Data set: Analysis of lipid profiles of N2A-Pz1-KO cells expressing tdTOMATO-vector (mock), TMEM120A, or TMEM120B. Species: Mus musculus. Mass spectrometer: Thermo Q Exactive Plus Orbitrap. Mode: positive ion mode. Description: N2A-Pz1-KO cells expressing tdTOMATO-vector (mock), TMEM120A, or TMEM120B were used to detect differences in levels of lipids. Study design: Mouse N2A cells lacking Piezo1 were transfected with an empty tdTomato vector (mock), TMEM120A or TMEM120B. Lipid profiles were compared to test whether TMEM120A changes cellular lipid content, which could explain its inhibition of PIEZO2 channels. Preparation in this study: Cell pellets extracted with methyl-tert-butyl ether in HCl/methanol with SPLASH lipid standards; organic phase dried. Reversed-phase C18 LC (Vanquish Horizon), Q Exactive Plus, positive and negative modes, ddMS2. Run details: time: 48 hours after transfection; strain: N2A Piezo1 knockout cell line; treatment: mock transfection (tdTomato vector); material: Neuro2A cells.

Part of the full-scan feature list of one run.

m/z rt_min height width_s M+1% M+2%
780.5371 12.57 3.4e6 27 46 12
353.3407 12.57 1.1e6 11 24 -
594.4720 12.57 8.2e5 10 38 8
790.5578 12.58 7.3e5 14 48 -
678.5057 12.59 2.3e7 12 41 9
339.2888 12.59 2.1e6 16 22 -
700.4875 12.59 1.9e6 11 41 8
608.4640 12.61 3.5e6 13 35 8
522.5965 12.63 1.3e6 13 43 -
757.5365 12.63 9.1e5 13 - -
792.5736 12.64 2.8e6 16 46 -
775.5471 12.64 1.7e6 14 51 13
797.5289 12.65 1.1e6 14 54 15
634.4796 12.68 7.5e5 15 40 9
878.5741 12.69 9.4e5 20 52 -
854.5738 12.70 2.5e6 11 50 14
859.5293 12.71 8.9e5 8 46 -
342.3360 12.72 2.6e6 11 24 2
703.5644 12.72 8.6e5 14 - -
364.3203 12.74 1.2e6 9 23 -
701.5580 12.76 8.3e6 15 45 -
726.5030 12.76 1.4e6 10 42 7
806.5528 12.77 1.4e6 23 48 -
771.5132 12.77 8.6e5 10 49 -
766.5578 12.78 5.4e6 14 - -
577.5181 12.78 3.9e6 14 - -
885.5449 12.78 2.2e6 12 53 -
784.5086 12.79 8.6e5 15 46 -
880.5895 12.81 9.1e6 15 53 15
863.5630 12.81 4.0e6 15 51 14
340.3567 12.81 1.9e6 15 - -
578.5215 12.81 1.6e6 13 21 5
704.5211 12.81 3.1e7 13 44 10
762.5266 12.81 8.5e6 15 44 11
603.5337 12.81 5.9e6 15 43 9
767.5612 12.81 2.5e6 15 25 -
749.5315 12.81 1.2e6 11 - -
689.5580 12.82 5.3e6 11 42 9
801.5964 12.82 1.5e6 12 - -
750.5628 12.82 1.3e6 13 44 -
928.5892 12.82 7.2e5 11 56 -
429.3720 12.85 4.9e6 11 31 5
802.5998 12.85 7.0e5 12 - -
904.5893 12.86 1.7e7 12 54 -
693.5249 12.86 1.2e6 17 24 -
778.5365 12.86 8.6e5 11 - -
627.5336 12.87 6.4e6 12 48 12
887.5630 12.87 5.3e6 12 53 -
909.5444 12.87 2.5e6 12 57 15
706.9334 12.87 1.5e6 10 78 -
692.5215 12.88 2.6e6 18 - -
354.3722 12.88 9.1e5 13 26 -
754.5368 12.90 2.8e6 10 46 12
554.4407 12.92 1.4e6 10 38 7
836.5420 12.93 6.9e6 13 55 -
568.4563 12.93 2.7e6 10 36 7
665.5298 12.93 7.9e5 10 - -
730.5366 12.96 1.7e7 13 45 11
788.5421 12.96 5.0e6 14 44 -
664.5265 12.96 1.9e6 11 - -
808.5682 12.97 1.3e7 17 47 -
569.5606 12.97 5.9e6 11 38 -
812.5421 12.97 2.5e6 13 49 -
930.6051 12.97 1.1e6 12 - -
804.5523 12.97 8.1e5 11 - -
748.5471 13.01 1.1e6 15 - -
534.4510 13.02 1.3e6 9 39 8
548.4666 13.02 8.1e5 9 39 -
838.5578 13.03 5.5e6 14 53 -
718.5363 13.04 3.6e6 16 43 11
447.3460 13.04 3.5e6 12 32 -
550.6276 13.05 1.8e6 13 43 -
725.5550 13.06 3.6e6 9 50 10
703.5741 13.06 1.0e8 11 45 11
690.5425 13.07 1.7e6 13 - -
810.5745 13.08 1.7e6 18 - -
873.5834 13.08 1.0e6 11 53 -
906.6048 13.11 6.4e6 15 56 -
889.5788 13.11 2.4e6 14 56 -
629.5493 13.12 3.3e6 11 46 11
865.5782 13.12 3.0e6 13 55 -
911.5605 13.12 8.4e5 15 - -
728.5184 13.13 4.9e6 9 37 -
706.5367 13.14 1.3e8 11 44 10
882.6049 13.15 5.7e6 12 52 16
756.5523 13.15 4.9e6 17 46 -
738.6448 13.17 1.3e7 10 47 12
766.5938 13.17 7.2e6 11 49 12
834.5838 13.17 3.3e6 18 48 -
744.5520 13.17 2.0e6 16 44 -
605.5493 13.18 5.2e6 14 45 10
814.5580 13.18 2.2e6 16 50 13
700.5715 13.18 1.4e6 11 43 15
742.5361 13.19 9.8e5 17 - -
790.5574 13.20 2.1e7 15 - -
729.5896 13.20 3.0e6 12 48 17
636.4948 13.21 1.2e6 12 - -
791.5608 13.24 9.9e6 15 27 6
738.5047 13.24 9.7e5 12 43 -
794.5886 13.25 4.8e6 21 50 14
840.5735 13.25 2.4e6 13 53 -
354.3722 13.27 2.0e6 11 - -
706.5932 13.27 6.8e5 8 - -
720.9497 13.28 1.3e6 11 85 -
743.5419 13.29 1.1e6 12 - -
792.6092 13.30 4.4e6 13 49 12
631.5649 13.30 2.8e6 11 47 -
732.5525 13.31 2.2e8 13 44 11
754.5339 13.31 7.0e6 14 47 -
908.6206 13.31 4.3e6 11 55 17
716.5576 13.31 1.0e6 21 35 14
792.3262 13.32 1.2e6 12 - -
744.0445 13.32 7.1e5 9 24 -
891.5940 13.32 1.8e6 12 50 17
717.5897 13.33 1.5e6 11 - -
749.2954 13.34 1.2e7 12 30 -
806.5675 13.34 5.2e6 15 53 -
754.2508 13.34 4.9e6 13 30 6
734.2754 13.34 1.4e6 13 14 -
705.5904 13.34 1.0e6 11 - -
816.5732 13.35 2.6e6 14 49 13
732.2698 13.37 3.0e7 13 30 -
733.9563 13.37 1.4e6 10 88 -
780.5499 13.38 4.1e6 15 - -
720.5531 13.38 5.2e6 15 43 12
758.5677 13.39 1.0e8 15 48 12
782.5678 13.39 1.7e7 13 - -
690.5058 13.39 3.5e6 13 41 -
784.5735 13.39 2.0e6 4 - -
536.1646 13.39 1.9e6 10 62 -
537.1641 13.39 7.5e5 10 - -
781.5533 13.42 2.0e6 13 - -
714.5398 13.42 9.2e5 11 45 -
804.5500 13.42 8.0e5 10 48 -
764.5205 13.43 3.0e6 12 - -
776.5970 13.43 7.2e5 12 - -
766.5725 13.44 1.2e6 15 46 13
753.6119 13.46 5.3e7 11 46 11
783.5711 13.46 8.6e6 13 - -
832.5835 13.46 3.8e6 12 54 -
818.6253 13.46 1.6e6 12 57 -
692.5577 13.47 3.4e7 11 41 10
765.5239 13.48 1.6e6 11 - -
752.6059 13.49 3.5e6 10 - -
820.6046 13.49 1.0e6 16 58 -
775.3108 13.49 8.3e5 10 - -
808.5836 13.50 1.8e7 11 53 -
740.5212 13.50 7.0e6 10 46 10
716.5217 13.50 6.1e6 12 44 -
369.3509 13.50 2.7e6 11 29 5
742.5736 13.50 1.1e6 10 - -
802.3468 13.50 9.4e5 8 - -
842.5898 13.50 7.8e5 10 - -
746.5682 13.51 1.8e7 11 45 12
775.5935 13.51 1.6e6 12 - -
776.5784 13.51 1.4e6 13 46 -
758.2846 13.51 8.3e5 9 - -
836.5995 13.52 5.8e6 13 47 15
862.6150 13.52 8.9e5 11 53 -
724.5265 13.52 7.4e5 8 41 -
784.5834 13.53 2.9e7 12 49 14
790.5366 13.53 3.4e6 9 52 15
660.3069 13.53 3.3e6 9 30 6
368.3880 13.53 2.3e6 9 - -
677.3336 13.53 1.7e6 7 25 -
746.2846 13.53 1.6e6 8 29 -
774.5896 13.53 1.2e6 11 - -
497.5033 13.55 7.2e5 7 42 -
711.5656 13.56 1.0e6 10 - -
718.5735 13.57 6.8e7 10 46 12
731.6052 13.57 1.3e7 9 44 11
766.5362 13.57 1.1e7 11 48 -
772.5831 13.57 8.4e6 10 47 -
834.5995 13.57 3.1e6 12 59 -
854.2441 13.57 1.9e6 6 34 7
832.2621 13.57 1.1e7 8 32 6
740.5548 13.58 2.0e6 9 48 -
734.5681 13.59 1.2e8 10 45 11
849.2888 13.59 5.0e6 8 33 -
794.6250 13.60 3.0e7 9 45 13
756.5502 13.60 4.0e6 6 46 -
792.5883 13.60 2.3e6 9 49 -
818.5889 13.60 2.2e6 11 55 -
816.6070 13.60 1.5e6 7 52 -
768.5423 13.60 1.5e6 10 - -
382.4035 13.60 6.9e5 12 32 -
734.9652 13.61 1.9e6 6 86 -
742.5375 13.64 2.4e6 18 49 -
676.5261 13.64 1.3e6 10 42 -
735.9684 13.64 7.9e5 6 - -
771.5734 13.65 1.8e6 6 - -
706.5729 13.65 1.5e6 13 - -
770.5940 13.65 8.9e5 5 19 -
768.5879 13.66 6.2e6 12 - -
744.5891 13.68 1.9e7 15 47 12
772.0750 13.68 1.6e6 6 27 -
520.5078 13.68 1.3e6 12 - -
760.5835 13.69 4.3e8 12 47 13
820.6405 13.69 1.0e7 11 48 14
538.5186 13.69 5.4e6 11 44 -
